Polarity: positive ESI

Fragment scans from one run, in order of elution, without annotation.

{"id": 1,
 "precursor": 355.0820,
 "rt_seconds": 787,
 "MZ": [73.0506,74.0532,79.0581,87.0443,93.0705,107.0837,116.0605,137.0564,222.9434,223.9435,225.0075,240.9529,250.9755,251.9769,252.9618,253.9652,254.9314,254.9541,267.0065,268.0094,268.0383,268.9875,269.0108,312.3369,313.3345,324.9981],
 "abundance": [100,6,5,6,4,4,10,4,11,9,9,9,70,16,62,5,4,9,76,20,6,17,11,4,5,5]}

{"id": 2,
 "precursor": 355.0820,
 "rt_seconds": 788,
 "MZ": [73.0504,74.0539,116.0588,222.9510,224.9346,250.9773,251.9761,252.9616,254.9416,256.9338,267.0081,267.0444,268.0106,268.9948,269.9836,270.9733,324.9864,339.1354],
 "abundance": [83,6,8,12,8,100,14,52,21,4,75,6,22,40,7,5,5,4]}

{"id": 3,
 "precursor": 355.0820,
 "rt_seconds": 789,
 "MZ": [73.0513,74.0496,88.0266,178.9725,191.0095,207.0014,222.9461,223.9455,240.9517,250.9748,251.9736,252.9586,253.9524,254.9478,267.0083,268.0074,268.9972,269.9836,270.9701],
 "abundance": [79,5,8,14,5,4,12,5,4,92,40,42,11,16,100,15,35,10,5]}

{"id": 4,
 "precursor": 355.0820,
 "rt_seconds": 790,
 "MZ": [73.0508,74.0520,88.0260,97.0467,116.0586,192.9904,206.9992,222.9449,224.9484,240.9622,250.9763,251.9772,252.9616,253.9548,254.9532,267.0062,268.0079,268.9897,269.0065,269.0158,270.9799],
 "abundance": [88,9,6,5,4,5,7,12,10,4,100,19,31,18,5,77,33,21,6,4,8]}

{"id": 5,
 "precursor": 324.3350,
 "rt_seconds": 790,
 "MZ": [86.1005,87.1030,142.1270,156.1444,324.3359],
 "abundance": [50,2,2,2,100]}

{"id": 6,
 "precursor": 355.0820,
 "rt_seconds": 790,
 "MZ": [73.0508,74.0504,88.0253,116.0646,178.9718,207.0068,222.9320,222.9450,223.9426,250.9772,251.9769,252.9618,253.9556,254.9356,267.0078,268.0104,268.9876,269.0114,269.9906],
 "abundance": [86,9,6,8,7,8,4,17,6,100,21,51,12,6,98,15,28,7,8]}

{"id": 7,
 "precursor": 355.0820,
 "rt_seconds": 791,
 "MZ": [73.0508,74.0517,178.9669,207.0009,222.9437,223.9413,250.9778,251.9785,252.9554,252.9747,254.9324,254.9590,267.0070,268.0120,268.9883,285.0198],
 "abundance": [72,8,6,5,14,5,100,16,24,18,5,5,69,16,24,5]}

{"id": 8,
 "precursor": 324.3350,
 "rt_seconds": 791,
 "MZ": [86.1007,87.1036,142.1261,156.1425,250.9861,267.0196,324.3358],
 "abundance": [47,2,2,3,3,2,100]}

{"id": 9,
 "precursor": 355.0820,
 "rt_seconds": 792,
 "MZ": [73.0501,74.0508,178.9704,207.0036,222.9445,223.9431,250.9760,251.9750,252.9610,253.9603,254.9393,267.0078,268.0108,268.9890,269.0106],
 "abundance": [79,5,5,8,17,7,100,17,56,10,13,100,15,22,9]}

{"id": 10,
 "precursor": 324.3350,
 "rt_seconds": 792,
 "MZ": [86.1007,87.1064,156.1431,250.9880,252.9567,267.0221,283.0576,324.3362],
 "abundance": [40,2,2,7,2,3,3,100]}

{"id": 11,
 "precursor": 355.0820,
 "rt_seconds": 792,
 "MZ": [73.0509,178.9705,206.9999,222.9449,250.9764,251.9765,252.9573,253.9585,254.9314,254.9550,267.0088,268.0107,268.9958,269.9924],
 "abundance": [73,5,4,14,100,24,38,8,5,6,85,16,22,8]}

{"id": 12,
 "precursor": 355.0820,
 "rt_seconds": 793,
 "MZ": [73.0508,74.0523,178.9683,222.9434,250.9761,251.9772,252.9541,252.9703,252.9805,253.9591,254.9448,267.0081,268.0082,268.9928,270.9775,285.0179],
 "abundance": [76,4,5,13,100,21,27,9,8,6,9,75,16,26,9,4]}

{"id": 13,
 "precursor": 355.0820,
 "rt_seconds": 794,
 "MZ": [73.0508,74.0525,222.9438,224.9285,250.9758,251.9786,252.9593,253.9491,254.9425,267.0078,268.0088,268.9948,269.9901,270.9846,313.3378],
 "abundance": [88,8,17,4,100,28,48,7,9,79,19,30,4,4,5]}

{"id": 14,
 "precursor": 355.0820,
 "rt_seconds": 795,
 "MZ": [73.0507,74.0512,116.0551,166.9920,178.9737,222.9454,223.9455,250.9761,251.9762,252.9615,253.9594,254.9455,267.0071,268.0090,268.9952,270.9869,285.0155,313.3406],
 "abundance": [98,7,6,4,5,16,5,100,24,60,7,12,90,15,31,6,6,16]}

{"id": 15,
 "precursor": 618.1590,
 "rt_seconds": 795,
 "MZ": [617.1555,617.2246,618.1553,618.2285],
 "abundance": [100,1,66,1]}

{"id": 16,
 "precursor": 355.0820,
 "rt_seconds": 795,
 "MZ": [73.0510,74.0513,178.9701,222.9444,250.9756,251.9783,252.9585,253.9518,254.9388,267.0075,268.0096,268.9924,269.9894,313.3410],
 "abundance": [77,6,5,17,96,17,43,15,10,100,18,29,8,21]}

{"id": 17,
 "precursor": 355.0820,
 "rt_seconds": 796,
 "MZ": [73.0507,74.0514,222.9445,242.9509,250.9758,251.9768,252.9585,252.9753,253.9619,254.9329,254.9534,267.0078,268.0101,268.9917,270.9784,313.3382],
 "abundance": [81,7,17,7,100,20,49,14,5,8,7,91,20,39,7,36]}

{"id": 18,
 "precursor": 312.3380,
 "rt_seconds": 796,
 "MZ": [71.0888,72.0484,85.1068,100.0801,102.0954,114.0957,116.1120,117.1165,130.1279,131.1330,144.1450,312.3357],
 "abundance": [1,5,1,3,6,1,10,1,4,1,1,100]}

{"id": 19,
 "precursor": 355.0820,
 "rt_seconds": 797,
 "MZ": [73.0509,74.0548,75.0488,166.9909,207.0026,222.9450,240.9590,250.9766,251.9754,252.9608,253.9610,254.9347,255.9280,267.0086,268.0079,268.9877,269.0088,269.9925,285.0137,312.3347,313.3376],
 "abundance": [81,5,5,6,5,15,4,100,20,40,6,8,4,88,15,26,8,9,9,5,27]}

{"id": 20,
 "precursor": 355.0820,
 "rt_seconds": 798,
 "MZ": [73.0510,207.0308,222.9441,223.9417,240.9514,250.9758,251.9757,252.9562,253.9577,254.9377,267.0084,268.0072,268.9933,269.9898,285.0225,313.3381,314.3372],
 "abundance": [56,5,16,5,5,100,16,28,8,9,70,20,25,7,4,26,5]}

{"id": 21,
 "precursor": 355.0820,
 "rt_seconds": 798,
 "MZ": [73.0505,74.0527,116.0560,165.9860,178.9687,194.9690,222.9442,225.0172,250.9750,251.9764,252.9591,252.9781,253.9544,254.9316,267.0089,268.0085,268.9895,269.0094,270.9705,313.3369],
 "abundance": [88,6,4,5,7,4,13,5,100,27,38,7,9,5,78,16,29,14,5,24]}

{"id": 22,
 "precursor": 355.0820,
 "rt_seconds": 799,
 "MZ": [73.0505,116.0564,165.9783,178.9685,207.0064,222.9440,240.9563,250.9757,251.9776,252.9607,254.9460,267.0088,268.0084,268.9866,269.0071,269.9883,270.9928,313.3402],
 "abundance": [79,6,5,9,5,11,6,100,18,50,13,90,18,19,12,9,4,23]}

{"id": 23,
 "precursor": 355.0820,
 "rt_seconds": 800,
 "MZ": [73.0503,74.0519,75.0484,116.0589,222.9448,223.9450,250.9741,251.9741,252.9594,253.9460,254.9390,267.0077,268.0063,268.9872,269.0077,269.9851,270.9804,285.0149],
 "abundance": [70,4,4,5,15,5,100,18,39,4,14,90,22,13,5,5,7,9]}

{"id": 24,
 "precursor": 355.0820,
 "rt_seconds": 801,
 "MZ": [73.0509,116.0593,138.9841,178.9710,180.1227,206.9969,222.9465,223.9371,224.9456,240.9580,250.9761,251.9757,252.9621,253.9571,254.9442,267.0070,268.0052,268.9829,269.0022,269.9942,313.3426],
 "abundance": [83,8,4,7,6,13,12,5,7,6,96,17,45,11,4,100,26,7,8,9,4]}

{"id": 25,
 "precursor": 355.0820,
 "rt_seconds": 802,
 "MZ": [73.0507,75.0511,88.0755,107.0293,109.1074,116.0590,166.9873,178.9684,199.9729,206.9997,222.9415,250.9753,251.9762,252.9526,252.9745,253.9486,254.9220,254.9465,267.0089,267.9958,268.0180,268.9910,269.9784,270.0049,286.0210,314.9389],
 "abundance": [69,6,12,4,4,12,9,12,4,5,21,100,14,43,14,11,5,23,100,9,9,27,12,5,4,6]}

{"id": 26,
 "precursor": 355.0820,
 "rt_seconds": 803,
 "MZ": [73.0504,74.0529,75.0335,83.0897,88.0268,165.9852,166.9910,178.9706,180.0574,182.9590,222.9476,240.9524,249.0027,250.9766,251.9748,252.9501,252.9665,253.9519,253.9756,254.9348,267.0070,268.0109,268.9832,269.0067,269.9987,270.9810,286.0158,324.9968],
 "abundance": [74,9,5,4,9,12,14,6,5,6,6,6,8,89,32,10,45,5,5,10,100,14,12,11,8,8,5,10]}

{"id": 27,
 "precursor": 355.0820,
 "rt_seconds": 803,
 "MZ": [73.0502,74.0522,77.0093,82.0735,88.0267,91.0631,95.0918,116.0545,160.0817,178.9737,193.9904,206.9991,222.9473,224.9461,226.9165,250.9775,251.9766,252.9614,253.9517,254.9392,254.9553,267.0073,268.0076,268.9890,269.0110,270.9760,285.0217,324.9975],
 "abundance": [100,12,7,4,14,7,7,14,6,7,7,6,37,7,7,87,15,54,19,5,7,88,17,32,8,14,10,10]}

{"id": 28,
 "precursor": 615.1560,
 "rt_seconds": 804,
 "MZ": [223.0908,269.0047,283.0532,615.1564],
 "abundance": [1,1,1,100]}

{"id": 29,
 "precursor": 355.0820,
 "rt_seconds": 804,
 "MZ": [73.0510,82.0760,88.0266,88.0791,95.0870,116.0604,138.1357,178.9716,207.0391,222.9437,223.9356,225.0135,238.9450,250.9745,251.9745,252.9504,252.9777,253.2183,253.9585,254.9324,254.9559,267.0069,267.9965,268.0155,268.9912,269.0224,269.9898,285.0276],
 "abundance": [65,6,10,7,7,13,7,8,6,26,8,11,8,100,17,67,13,4,9,9,9,78,4,12,34,5,6,9]}

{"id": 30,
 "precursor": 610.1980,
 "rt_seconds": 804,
 "MZ": [73.0507,147.0710,149.0510,207.0396,221.0918,222.0926,223.0880,250.9763,265.0281,267.0079,268.0082,268.9926,269.9883,281.0602,282.0609,283.0547,285.0194,326.9755,355.0805,356.0818,357.0785,384.9624,400.9958,401.9964,402.9932],
 "abundance": [26,34,20,6,54,10,4,5,12,100,18,35,4,70,13,6,7,16,40,12,7,5,33,11,5]}
